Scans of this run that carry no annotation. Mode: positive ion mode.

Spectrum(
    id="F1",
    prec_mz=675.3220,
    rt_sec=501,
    x=[202.151,207.062,252.162,273.098,279.148,377.239,431.337,439.685,441.160,508.683,534.238,567.548,575.326,579.363,588.741,593.205,647.258,658.248],
    rel_int=[43.8,43.8,69.8,45.2,53.4,41.1,41.1,73.9,52.1,49.3,100.0,57.5,43.8,69.8,83.5,65.7,45.2,45.2]
)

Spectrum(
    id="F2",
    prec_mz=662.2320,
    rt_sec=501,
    x=[189.061,207.066,207.076,215.093,265.108,265.121,266.114,355.083,403.106,413.129,421.160,471.162,471.180,472.161,472.180,541.163,627.211,628.201],
    rel_int=[4.6,5.1,5.9,19.3,100.0,16.7,12.0,5.4,4.6,9.8,9.8,43.8,18.2,4.9,20.3,7.7,23.0,7.7]
)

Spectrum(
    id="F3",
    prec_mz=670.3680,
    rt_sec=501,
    x=[89.058,103.038,105.070,131.074,147.065,175.101,191.088,265.107,266.123,269.159,304.795,315.185,351.229,404.181,533.289,541.275,564.275,653.369],
    rel_int=[55.3,100.0,94.1,52.2,52.0,47.1,48.3,49.4,65.9,60.2,81.2,55.3,44.7,61.2,55.3,48.3,60.0,55.3]
)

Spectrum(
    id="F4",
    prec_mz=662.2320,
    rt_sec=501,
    x=[207.067,215.093,215.105,265.108,266.109,335.114,413.119,414.127,421.152,442.178,471.166,472.163,472.181,581.266,627.195,627.212,627.234,628.211],
    rel_int=[13.7,29.4,6.4,100.0,11.2,9.2,8.0,6.8,4.2,4.2,56.3,11.2,14.4,4.2,14.2,16.7,8.9,7.0]
)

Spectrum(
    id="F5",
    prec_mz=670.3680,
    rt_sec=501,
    x=[103.039,131.076,133.088,163.096,221.138,223.061,225.138,235.126,255.154,257.160,269.143,269.156,420.255,474.193,550.030,579.367,639.193,670.378],
    rel_int=[100.0,93.5,68.6,40.7,26.0,32.5,34.2,30.9,33.3,31.7,40.9,60.0,65.0,30.9,34.1,38.2,33.3,99.4]
)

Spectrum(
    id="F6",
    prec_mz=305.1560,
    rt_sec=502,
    x=[113.035,114.017,114.025,141.028,141.035,142.033,195.114,196.097,207.115,223.109,224.111,234.163,262.224,265.162,276.107,305.159],
    rel_int=[100.0,5.4,3.1,53.9,27.0,3.1,13.8,7.4,3.5,84.7,7.1,5.8,3.5,3.4,3.2,5.8]
)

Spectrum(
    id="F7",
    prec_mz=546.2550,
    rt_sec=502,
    x=[129.076,204.171,243.188,246.125,259.212,278.154,279.079,293.147,332.166,345.170,380.858,407.174,465.250,486.246,500.275,505.246,516.258,546.248],
    rel_int=[44.2,32.5,21.4,20.8,26.7,22.1,19.5,24.7,26.7,25.3,22.1,21.4,21.4,59.1,23.4,28.6,22.7,100.0]
)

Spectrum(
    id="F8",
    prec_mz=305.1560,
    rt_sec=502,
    x=[70.028,83.088,113.036,141.030,142.031,178.087,195.112,195.123,196.094,196.105,223.110,224.108,224.118,265.158,305.152],
    rel_int=[4.4,6.0,87.1,100.0,3.7,10.7,8.5,4.6,4.4,5.9,97.2,4.3,5.3,3.8,5.0]
)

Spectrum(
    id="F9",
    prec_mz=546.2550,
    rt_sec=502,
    x=[95.090,139.041,145.069,181.117,243.168,258.181,354.178,367.701,405.219,430.227,442.727,443.746,451.381,483.257,488.284,499.260,500.223,505.299],
    rel_int=[54.5,61.8,49.1,60.0,74.5,61.8,60.0,54.5,52.7,52.7,52.7,69.1,49.1,56.4,54.5,100.0,49.1,72.7]
)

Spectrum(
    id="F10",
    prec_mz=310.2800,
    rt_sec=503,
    x=[67.059,83.093,95.090,105.067,109.105,162.067,189.132,210.219,228.233,229.233,270.192],
    rel_int=[3.6,4.0,4.2,3.1,3.3,10.0,4.6,8.9,100.0,11.8,3.3]
)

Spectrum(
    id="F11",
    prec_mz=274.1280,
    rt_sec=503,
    x=[88.077,107.088,108.077,120.083,144.088,177.063,183.124,189.068,192.084,203.175,217.060,217.106,247.110,256.165,256.278,257.019,258.147,259.137],
    rel_int=[26.9,74.2,25.8,37.6,35.5,28.0,51.6,25.8,100.0,60.2,25.8,39.8,25.8,25.8,63.4,29.0,48.4,54.8]
)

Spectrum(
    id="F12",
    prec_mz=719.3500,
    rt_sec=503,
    x=[114.056,324.314,398.049,399.219,407.194,442.200,469.237,546.601,563.225,587.233,593.306,601.657,605.244,631.291,637.282,663.007,664.569,714.700],
    rel_int=[75.0,75.0,70.0,70.0,65.0,75.0,90.0,75.0,77.5,100.0,90.0,67.5,92.5,70.0,95.1,87.5,80.1,67.5]
)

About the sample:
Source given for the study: cover crops
Preparation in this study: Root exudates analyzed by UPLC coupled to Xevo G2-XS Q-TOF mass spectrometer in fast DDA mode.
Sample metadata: material: root exudate
Title: CoverCrop RootExudates LCMS/MS DDA
Keywords: cover crops
MassIVE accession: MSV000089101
